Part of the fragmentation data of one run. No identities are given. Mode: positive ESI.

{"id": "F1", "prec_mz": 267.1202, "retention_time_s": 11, "peak_mz": [218.9844, 200.9730, 182.9627, 190.9887, 220.9815, 219.9849, 162.9936, 154.9684, 202.9718, 192.9869, 172.9786, 184.9614, 138.9729, 191.9896, 201.9726, 183.9634, 126.9729, 144.9832, 155.9693, 108.9622, 139.9749, 163.9979, 174.9775, 173.9801, 221.9808, 222.9810, 258.9615, 164.9915, 140.9708, 156.9652, 203.9718, 146.9816, 131.0007, 134.9991, 149.0100, 189.0097], "h": [100, 50, 38, 36, 34, 31, 22, 20, 20, 18, 18, 17, 16, 15, 13, 12, 11, 10, 8, 7, 6, 6, 6, 6, 5, 5, 4, 4, 4, 4, 4, 4, 4, 3, 3, 3]}

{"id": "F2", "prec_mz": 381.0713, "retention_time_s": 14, "peak_mz": [381.0726, 203.0502, 379.1147, 112.8953, 182.0536, 118.0838, 266.1530, 208.9678, 114.8911, 219.0251, 156.0395, 205.0658, 140.0639, 192.9969, 186.0564, 158.1142, 248.8883, 232.9208, 201.0141, 94.9292, 144.1000, 202.0405, 210.9703, 216.0287, 187.0633, 277.0685, 155.0162, 274.9330, 217.0546, 159.0652, 204.0490, 232.0308, 250.8882, 184.0432, 166.0802, 199.0543], "h": [100, 32, 30, 30, 29, 26, 22, 21, 17, 14, 12, 11, 11, 10, 10, 10, 9, 9, 9, 8, 7, 7, 6, 6, 6, 6, 6, 6, 5, 5, 5, 5, 5, 5, 5, 5]}

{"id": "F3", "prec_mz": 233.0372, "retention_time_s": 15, "peak_mz": [118.0846, 116.0687, 216.1195, 158.1157, 70.0649, 144.0992, 198.1097, 217.1213, 119.0891, 84.0812, 101.0072, 163.0071, 130.0831, 119.0160, 156.1021], "h": [100, 26, 12, 9, 8, 7, 5, 3, 3, 3, 3, 2, 2, 2, 2]}

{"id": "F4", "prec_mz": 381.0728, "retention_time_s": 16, "peak_mz": [381.0755, 118.0845, 144.0990, 203.0504, 379.1158, 182.0561, 175.0428, 205.0602, 219.0286, 187.0515, 232.9154, 158.1153, 188.0393, 233.0325, 231.0350, 281.0650, 201.0436, 245.0448, 217.0560, 145.0331, 253.0740, 143.0169, 277.0681, 191.0372, 221.0467, 160.0956, 189.0178, 192.0419, 186.0586, 119.0882, 204.0567, 177.0572, 225.0266, 169.0309, 211.0441, 246.0763], "h": [100, 85, 40, 30, 19, 13, 12, 12, 10, 10, 10, 10, 9, 8, 8, 8, 8, 8, 7, 7, 7, 7, 7, 7, 7, 7, 7, 6, 6, 6, 6, 6, 6, 6, 6, 6]}

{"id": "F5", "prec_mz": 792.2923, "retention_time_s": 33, "peak_mz": [166.0865, 120.0815, 167.0901, 145.0500, 163.0601, 121.0839, 141.0550, 149.0597, 325.1121, 310.1310, 267.0870, 103.0543, 127.0402], "h": [100, 48, 12, 10, 8, 4, 3, 3, 3, 2, 2, 2, 2]}

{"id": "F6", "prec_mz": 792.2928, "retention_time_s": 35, "peak_mz": [166.0867, 120.0813, 167.0898, 163.0604, 145.0495, 121.0840, 310.1309, 149.0608, 267.0856, 141.0560, 127.0400, 325.1127], "h": [100, 41, 11, 9, 7, 5, 4, 4, 3, 3, 2, 2]}

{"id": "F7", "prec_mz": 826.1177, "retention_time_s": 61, "peak_mz": [622.0283, 188.0709, 623.0323, 205.0970, 189.0731, 146.0598, 206.1003], "h": [100, 36, 13, 12, 4, 3, 2]}

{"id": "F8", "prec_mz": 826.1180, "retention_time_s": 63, "peak_mz": [622.0294, 188.0709, 205.0973, 623.0320, 189.0744, 146.0598], "h": [100, 35, 15, 14, 5, 2]}

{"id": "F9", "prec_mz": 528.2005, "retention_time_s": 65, "peak_mz": [188.0708, 174.0397, 206.0119, 156.0298, 205.0965, 146.0607, 324.1087, 229.0967, 189.0751, 332.1170, 88.0396, 349.1402, 178.0159, 175.0417, 224.0230, 207.0138, 159.0917, 188.0017, 120.0115, 144.0776, 276.1192, 238.0728, 132.0811, 220.1024, 74.0070, 128.0335, 157.0356, 176.0450, 206.1023, 130.0653, 230.1004, 130.0497, 239.0962, 241.0448, 313.1195, 209.0927], "h": [100, 65, 48, 27, 19, 13, 12, 10, 9, 7, 7, 7, 6, 6, 5, 5, 5, 5, 4, 4, 4, 3, 3, 3, 3, 3, 3, 3, 3, 3, 2, 2, 2, 2, 2, 2]}

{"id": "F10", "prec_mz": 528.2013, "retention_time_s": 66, "peak_mz": [188.0711, 174.0406, 206.0113, 156.0294, 146.0603, 324.1099, 205.0956, 189.0746, 229.0981, 349.1381, 175.0421, 159.0900, 207.0143, 74.0066, 178.0180, 128.0341, 144.0668, 120.0115, 187.9993, 116.0701, 258.1151, 156.0783, 331.1288, 224.0239, 332.1101, 296.0981, 157.0319, 259.1122, 276.1227, 181.0983, 88.0401, 206.1023, 151.0872, 230.1091, 130.0657, 121.0001], "h": [100, 72, 52, 29, 23, 14, 13, 11, 9, 8, 7, 6, 6, 6, 5, 5, 5, 4, 4, 4, 4, 4, 3, 3, 3, 3, 3, 3, 3, 3, 3, 3, 3, 3, 3, 3]}

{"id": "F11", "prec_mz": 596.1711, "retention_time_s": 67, "peak_mz": [191.0487, 188.0707, 449.1151, 231.0442, 257.0597, 259.0752, 489.1118, 205.0971, 136.0402, 302.0825, 192.0513, 146.0591, 127.0508, 225.0869, 144.0658, 450.1211, 173.0378, 578.1576, 238.0725, 163.0533, 159.0811, 332.0796, 189.0730, 320.0900, 145.0601, 225.0362, 249.0345, 193.0447, 579.1659, 185.0405, 241.0692, 232.0477, 142.0307, 396.1346, 140.0161, 274.1004], "h": [100, 58, 39, 38, 18, 15, 13, 12, 11, 10, 9, 9, 8, 8, 7, 7, 7, 7, 6, 6, 6, 6, 6, 6, 5, 5, 5, 5, 5, 4, 4, 4, 4, 4, 4, 3]}

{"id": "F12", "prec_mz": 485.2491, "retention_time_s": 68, "peak_mz": [188.0711, 146.0604, 205.0972, 189.0741, 159.0906, 304.1895, 144.0810, 166.0878, 174.0406, 118.0643], "h": [100, 18, 15, 10, 4, 3, 3, 3, 2, 2]}

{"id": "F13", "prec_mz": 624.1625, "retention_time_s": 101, "peak_mz": [622.0291, 540.0066, 477.9901, 558.0184, 323.0741, 393.9719, 475.9937], "h": [100, 11, 4, 4, 3, 2, 2]}

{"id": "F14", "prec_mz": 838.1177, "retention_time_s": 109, "peak_mz": [622.0284, 217.0979, 144.0815, 623.0327, 218.1009, 145.0842, 621.9265], "h": [100, 25, 22, 15, 5, 3, 3]}

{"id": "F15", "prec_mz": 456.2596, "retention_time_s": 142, "peak_mz": [294.2068, 456.2581, 295.2090, 269.1304, 234.1477, 276.1960, 292.1856, 454.2451, 176.1444, 373.1740, 248.2006, 136.0784, 412.1490, 315.1297, 235.1534, 130.0530, 214.0860, 395.1229, 86.0968, 297.1236, 454.2081, 294.1460, 232.0788, 206.1249, 146.0603, 296.2141, 119.0504, 421.1950, 138.0591, 274.1770, 202.0388, 296.1821, 147.0447, 168.1039, 281.1225, 413.1440], "h": [100, 32, 25, 11, 9, 6, 5, 5, 5, 4, 4, 4, 4, 4, 3, 3, 3, 3, 3, 3, 3, 3, 3, 3, 3, 2, 2, 2, 2, 2, 2, 2, 2, 2, 2, 2]}

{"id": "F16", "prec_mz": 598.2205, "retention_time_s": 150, "peak_mz": [339.1159, 191.0481, 231.0429, 147.0588, 468.1580, 149.0734, 451.1677, 340.1160, 341.1111, 580.2090, 322.0898, 310.0909, 181.0495, 452.1763, 268.0780, 379.1127, 274.1098, 302.0828, 450.1466, 293.0991, 598.2258, 199.0737, 222.0715, 582.2216, 163.0417, 509.1830, 271.0964, 144.0678, 333.0992, 279.1313, 177.0335, 185.0787, 581.2197, 192.0504, 470.1737, 155.0820], "h": [100, 47, 26, 24, 23, 14, 13, 13, 12, 9, 7, 7, 7, 6, 6, 6, 6, 6, 6, 6, 6, 5, 5, 5, 5, 4, 4, 4, 4, 3, 3, 3, 3, 3, 3, 3]}

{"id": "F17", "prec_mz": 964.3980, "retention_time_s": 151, "peak_mz": [302.1360, 964.3995, 719.3085, 391.1820, 262.1401, 173.0933, 246.1003, 534.2416, 720.3109, 329.1365, 168.0663, 301.1407, 630.2621, 445.1929, 535.2436, 574.2282, 303.1375, 228.0865, 138.0544, 392.1884, 721.3130, 373.1723, 516.2253, 247.1042, 199.1086, 328.1523, 284.1272, 126.0569, 701.3027, 330.1401, 631.2626, 263.1416, 144.0654, 186.0748, 458.1859, 446.1964], "h": [100, 94, 87, 69, 64, 50, 45, 45, 35, 33, 22, 22, 21, 21, 20, 16, 16, 10, 10, 10, 8, 8, 7, 7, 7, 7, 7, 7, 7, 6, 5, 5, 5, 4, 4, 4]}

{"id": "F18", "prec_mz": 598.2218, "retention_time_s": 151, "peak_mz": [339.1154, 231.0447, 147.0578, 191.0485, 268.0782, 468.1564, 340.1168, 580.2177, 379.1136, 149.0757, 341.1147, 451.1677, 469.1644, 310.0867, 598.2203, 181.0554, 177.0347, 327.1227, 274.1071, 405.1275, 596.2521, 222.0768, 279.1346, 144.0642, 450.1540, 129.1041, 127.0391, 324.1020, 581.2228, 306.0773, 168.0695, 435.1023, 197.0921, 351.1104, 259.0854, 322.0932], "h": [100, 37, 35, 31, 22, 20, 20, 15, 11, 11, 10, 10, 9, 8, 8, 8, 7, 7, 7, 7, 7, 7, 7, 5, 5, 5, 5, 5, 5, 5, 5, 5, 5, 5, 5, 4]}

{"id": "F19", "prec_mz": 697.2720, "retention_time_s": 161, "peak_mz": [363.1531, 208.0972, 335.1241, 331.1286, 345.1450, 364.1553, 439.1569, 271.1099, 697.2728, 156.0688, 319.1298, 287.1023, 182.0826, 241.0702, 332.1297, 336.1307, 694.3018, 313.1191, 289.1187, 327.1372, 189.1271, 209.1520, 337.1403, 371.1685, 317.1178, 367.1506, 374.2222, 318.1461, 145.0523, 373.1666, 197.1278, 223.0660, 695.3307, 299.1037, 144.1008, 245.0949], "h": [100, 73, 61, 58, 43, 26, 24, 22, 22, 21, 18, 16, 14, 14, 14, 13, 13, 12, 12, 11, 11, 10, 10, 10, 10, 10, 9, 9, 9, 9, 8, 8, 8, 8, 8, 8]}

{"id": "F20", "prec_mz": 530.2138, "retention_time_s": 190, "peak_mz": [371.1247, 339.0992, 372.1260, 311.1009, 353.1127, 201.1240, 313.1160, 340.1012, 293.0909, 312.1090, 321.0884, 480.1783, 295.1088, 530.2097, 146.0591, 245.0929, 227.0816, 206.0809, 265.1004, 313.0788, 208.0943, 528.2682, 137.0601, 229.1203, 341.0987, 299.1068, 166.0525, 373.1422, 129.1035, 130.0627, 264.1489, 269.0872, 127.0394, 300.1089, 128.0715, 297.1270], "h": [100, 46, 25, 19, 13, 12, 10, 9, 8, 7, 6, 6, 6, 6, 6, 5, 5, 5, 4, 4, 4, 4, 4, 4, 4, 4, 4, 3, 3, 3, 3, 3, 3, 3, 3, 3]}

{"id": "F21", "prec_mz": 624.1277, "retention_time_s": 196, "peak_mz": [271.0603, 622.0286, 272.0639, 540.0059, 447.0927, 273.0663, 477.9889], "h": [100, 45, 16, 5, 2, 2, 2]}

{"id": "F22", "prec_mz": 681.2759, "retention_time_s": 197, "peak_mz": [319.1291, 301.1186, 320.1325, 337.1398, 302.1214, 204.0655, 259.1081, 313.1180, 345.1447, 140.0707, 206.0810, 338.1424, 321.1350, 335.1230, 174.0551], "h": [100, 62, 18, 18, 12, 12, 10, 8, 7, 6, 6, 3, 3, 2, 2]}

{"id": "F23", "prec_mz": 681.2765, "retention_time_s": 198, "peak_mz": [319.1292, 301.1188, 320.1328, 337.1396, 204.0659, 302.1218, 259.1085, 313.1183, 140.0708, 206.0816, 345.1450, 335.1239, 338.1427, 321.1345, 314.1224, 260.1102, 205.0687, 663.2638, 174.0556], "h": [100, 71, 19, 16, 14, 12, 12, 9, 7, 7, 7, 3, 3, 2, 2, 2, 2, 2, 2]}

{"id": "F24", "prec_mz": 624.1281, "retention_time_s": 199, "peak_mz": [622.0283, 271.0604, 540.0057, 477.9906, 272.0641, 558.0173, 393.9707, 475.9937], "h": [100, 24, 11, 4, 4, 4, 3, 3]}

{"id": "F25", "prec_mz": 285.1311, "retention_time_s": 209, "peak_mz": [285.1303, 252.1587, 153.0554, 138.0308, 242.2103, 163.1149, 250.1434, 136.0640, 128.0717, 270.1717, 137.0606, 81.0709, 119.0857, 206.1182, 224.1671, 95.0850, 145.1035, 91.0555, 117.0691, 238.1461, 109.1021, 109.0279, 181.1231, 93.0708, 131.0854, 135.1163, 120.0827, 174.0748, 83.0486, 142.0812, 169.0848, 97.0654, 135.0809, 107.0878, 122.0601, 124.0753], "h": [100, 33, 31, 29, 27, 25, 23, 22, 20, 20, 18, 18, 15, 15, 15, 15, 14, 14, 13, 13, 13, 13, 13, 12, 12, 11, 11, 11, 11, 11, 11, 11, 11, 11, 11, 10]}

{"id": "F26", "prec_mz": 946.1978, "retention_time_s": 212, "peak_mz": [271.0609, 147.0446, 272.0644, 323.0771, 230.0581, 447.0929, 769.1635, 305.0660, 269.0453, 231.0642, 259.0608, 499.1095, 770.1676, 243.0658, 448.0972, 324.0808, 261.0762], "h": [100, 19, 15, 15, 11, 11, 7, 5, 4, 3, 3, 3, 3, 2, 2, 2, 2]}

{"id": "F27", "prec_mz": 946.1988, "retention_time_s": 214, "peak_mz": [271.0608, 147.0448, 323.0771, 272.0647, 230.0587, 447.0928, 769.1599, 305.0662, 269.0461, 231.0645, 770.1634, 273.0666, 261.0771, 259.0601, 499.1077, 324.0811, 331.0845, 448.0952], "h": [100, 20, 18, 15, 13, 12, 7, 5, 4, 3, 3, 3, 3, 3, 3, 2, 2, 2]}

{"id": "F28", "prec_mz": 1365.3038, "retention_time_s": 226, "peak_mz": [331.0829, 859.1992, 353.0901, 332.0862, 860.2020, 260.0694, 507.1175, 177.0552, 301.0731, 335.0800, 861.2083, 829.1870, 333.0888, 508.1146, 271.0600, 354.0944], "h": [100, 34, 19, 17, 15, 10, 10, 7, 6, 5, 4, 3, 3, 3, 2, 2]}

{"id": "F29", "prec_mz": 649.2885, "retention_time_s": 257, "peak_mz": [285.1248, 303.1353, 475.1765, 474.1682, 599.2499, 243.1135, 204.0671, 286.1280, 320.1843, 297.1248, 476.1784, 206.0817, 301.1207, 304.1411, 600.2522, 174.0561, 416.1637, 329.1487, 255.1129, 308.2241, 124.0764, 506.1940, 269.1289, 434.1713, 298.1304, 244.1149, 446.1742, 447.1847, 287.1274, 433.1631, 315.1373, 140.0695, 187.1492, 345.1416, 147.1186, 177.0549], "h": [100, 64, 29, 28, 27, 22, 18, 17, 14, 13, 13, 12, 11, 10, 10, 9, 6, 6, 6, 6, 6, 5, 4, 4, 4, 4, 4, 4, 4, 4, 4, 3, 3, 3, 3, 3]}

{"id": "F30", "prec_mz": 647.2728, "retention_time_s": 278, "peak_mz": [505.1859, 473.1608, 506.1897, 455.3541, 474.1645, 351.2156, 472.1537, 457.3353, 437.3409, 442.1792, 460.1851, 187.1487, 645.3644, 504.1787, 507.1960, 629.2644, 523.2015, 201.1670, 492.1767, 439.3228, 644.3696, 203.1792, 477.1928, 349.2007, 445.1679, 630.2651, 446.1731, 393.3169, 631.3961, 367.1959, 460.1519, 323.1453, 323.1848, 443.1822, 205.1611, 129.0554], "h": [100, 66, 65, 52, 50, 35, 30, 30, 22, 21, 20, 20, 20, 19, 17, 17, 16, 15, 15, 15, 14, 14, 14, 14, 14, 13, 13, 12, 12, 12, 11, 11, 11, 11, 10, 10]}

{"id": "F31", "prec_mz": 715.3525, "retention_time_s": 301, "peak_mz": [715.3531, 353.2299, 351.2154, 553.3024, 409.2238, 385.1782, 354.2355, 349.1984, 383.1688, 352.2191, 383.1998, 554.2985, 713.3347, 387.1808, 712.4398, 136.0631, 407.2126, 405.2257, 713.4445, 389.1935, 347.1819, 384.2073, 333.2035, 381.1899, 386.1786, 712.3853, 155.1071, 352.2596, 275.2008, 145.1041, 401.1818, 403.2089, 357.1633, 277.2181, 383.2758, 358.1680], "h": [100, 6, 5, 4, 3, 3, 3, 2, 2, 2, 2, 2, 2, 1, 1, 1, 1, 1, 1, 1, 1, 1, 1, 1, 1, 1, 1, 1, 1, 1, 1, 1, 1, 1, 1, 1]}

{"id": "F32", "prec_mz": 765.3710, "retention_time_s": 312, "peak_mz": [457.3330, 203.1797, 411.3274, 439.3235, 393.3139, 187.1493, 458.3360, 141.0181, 395.3322, 177.1648, 421.3103, 412.3283, 189.1647, 409.2529, 440.3277, 263.0391, 163.1491, 351.2206, 205.1607, 394.3244, 201.1647, 191.1414, 453.2420, 235.1695, 145.1036, 159.0300, 245.0289, 375.3031, 455.2217, 249.1855, 413.3428, 408.2361, 223.1687, 763.4324, 189.1262, 173.1358], "h": [100, 49, 47, 46, 37, 31, 24, 23, 22, 22, 19, 18, 17, 17, 14, 14, 14, 14, 13, 12, 12, 10, 9, 9, 9, 9, 9, 9, 9, 8, 8, 8, 8, 8, 8, 8]}

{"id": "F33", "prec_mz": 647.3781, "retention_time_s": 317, "peak_mz": [335.1832, 333.2053, 336.1870, 334.2086, 645.3977, 337.1938, 383.1571, 135.1155, 339.1485, 293.2133, 337.2314, 644.4119, 163.1124, 161.1336, 273.1886, 119.0840, 644.2887, 153.0888, 95.0858, 331.1908, 121.1026, 189.1141, 277.1820, 292.2001, 476.2980, 481.0850, 338.1878, 628.4176, 203.1789, 344.1816, 496.2329, 339.1981, 277.2178, 377.2232, 351.2083, 130.0889], "h": [100, 49, 20, 12, 9, 8, 7, 7, 6, 5, 5, 5, 5, 5, 5, 5, 5, 5, 5, 4, 4, 4, 4, 4, 4, 4, 4, 4, 4, 4, 3, 3, 3, 3, 3, 3]}

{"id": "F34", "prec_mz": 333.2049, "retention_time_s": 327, "peak_mz": [333.2019, 105.0692, 331.1904, 81.0717, 133.1005, 93.0710, 147.1174, 107.0876, 121.1011, 135.1164, 331.0832, 148.1132, 176.1081, 165.1280, 145.1065, 315.1833, 249.1820, 257.1070, 288.1952, 91.0546, 161.1330, 218.1899, 223.0969, 318.2107, 98.9821, 186.0975, 199.1516, 289.1969, 273.1466, 151.0768, 269.1083, 316.0564, 131.0865, 163.1132, 122.1033, 119.0858], "h": [100, 28, 24, 23, 21, 20, 19, 18, 17, 16, 15, 15, 14, 14, 14, 13, 12, 11, 11, 11, 11, 11, 11, 10, 9, 9, 9, 9, 9, 9, 9, 9, 9, 9, 9, 8]}

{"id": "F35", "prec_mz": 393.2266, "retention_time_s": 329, "peak_mz": [393.2263, 267.1180, 93.0731, 131.0865, 105.0708, 281.1444, 81.0693, 335.2192, 391.2050, 235.0983, 376.2555, 351.1905, 263.1347, 195.0979, 145.1005, 95.0889, 109.1018, 149.1309, 192.1428, 378.2641, 357.2537, 175.1478, 107.0878, 119.0863, 133.1034, 149.0978, 72.0802, 133.0636, 163.1136, 110.0584, 164.1434, 289.1945, 123.1188, 369.1914, 177.0527, 233.1162], "h": [100, 9, 9, 8, 7, 6, 6, 5, 5, 5, 4, 4, 4, 4, 4, 4, 4, 3, 3, 3, 3, 3, 3, 3, 3, 3, 3, 3, 3, 3, 3, 3, 3, 3, 3, 3]}

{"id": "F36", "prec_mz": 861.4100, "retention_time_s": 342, "peak_mz": [861.4102, 523.3265, 439.1948, 295.2253, 519.2935, 367.2125, 163.0621, 521.3119, 859.4626, 335.2224, 259.2051, 259.1523, 517.2708, 439.6893, 858.4822, 354.2722, 545.3045, 189.0943, 440.1991, 261.2244, 275.2013, 522.3078, 515.2685, 539.2906, 858.5504, 483.3257, 551.2868, 219.1765, 316.2881, 262.2216, 365.2324, 509.3087, 145.0504, 185.1348, 191.1096, 555.2992], "h": [100, 5, 3, 2, 1, 1, 1, 1, 1, 1, 1, 1, 1, 1, 1, 1, 1, 1, 1, 1, 1, 1, 1, 1, 1, 1, 1, 1, 1, 1, 1, 1, 1, 1, 1, 1]}

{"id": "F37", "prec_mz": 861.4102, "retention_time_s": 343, "peak_mz": [861.4086, 523.3252, 859.4761, 524.3263, 509.3090, 521.2971, 858.5426, 335.2178, 545.3086, 858.4617, 275.1982, 277.2148, 367.2101, 365.1967, 549.3224, 259.1507, 245.1364, 539.2820, 519.3374, 357.1982, 548.3160, 211.0958, 369.1837, 291.1955, 518.2910, 857.5330, 517.2727, 109.1047, 293.2097, 546.3019, 171.1042, 439.1975, 549.2752, 293.1732, 445.2217, 229.1433], "h": [100, 8, 3, 3, 3, 3, 2, 2, 2, 2, 2, 2, 2, 2, 2, 2, 2, 2, 2, 2, 1, 1, 1, 1, 1, 1, 1, 1, 1, 1, 1, 1, 1, 1, 1, 1]}

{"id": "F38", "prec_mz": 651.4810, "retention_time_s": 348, "peak_mz": [337.2357, 338.2387, 335.2194, 336.2222, 339.2416], "h": [100, 19, 10, 3, 3]}

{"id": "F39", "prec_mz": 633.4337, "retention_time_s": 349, "peak_mz": [319.1887, 337.2357, 320.1921, 335.2200, 338.2394, 321.1949, 279.2325, 280.2346, 336.2221], "h": [100, 38, 19, 12, 7, 3, 3, 2, 2]}

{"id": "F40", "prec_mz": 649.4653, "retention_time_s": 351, "peak_mz": [337.2354, 335.2196, 338.2391, 336.2238, 333.2038, 339.2422], "h": [100, 44, 17, 9, 3, 2]}

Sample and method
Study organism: Rhinoceros
Mass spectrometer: maXis
Study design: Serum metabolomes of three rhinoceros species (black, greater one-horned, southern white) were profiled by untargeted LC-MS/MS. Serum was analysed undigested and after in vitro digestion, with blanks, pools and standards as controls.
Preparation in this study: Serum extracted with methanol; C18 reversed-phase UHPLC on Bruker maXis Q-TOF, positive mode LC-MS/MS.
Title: SD Zoo - Rhino serum - 2020
Keywords: Rhino, serum metabolome
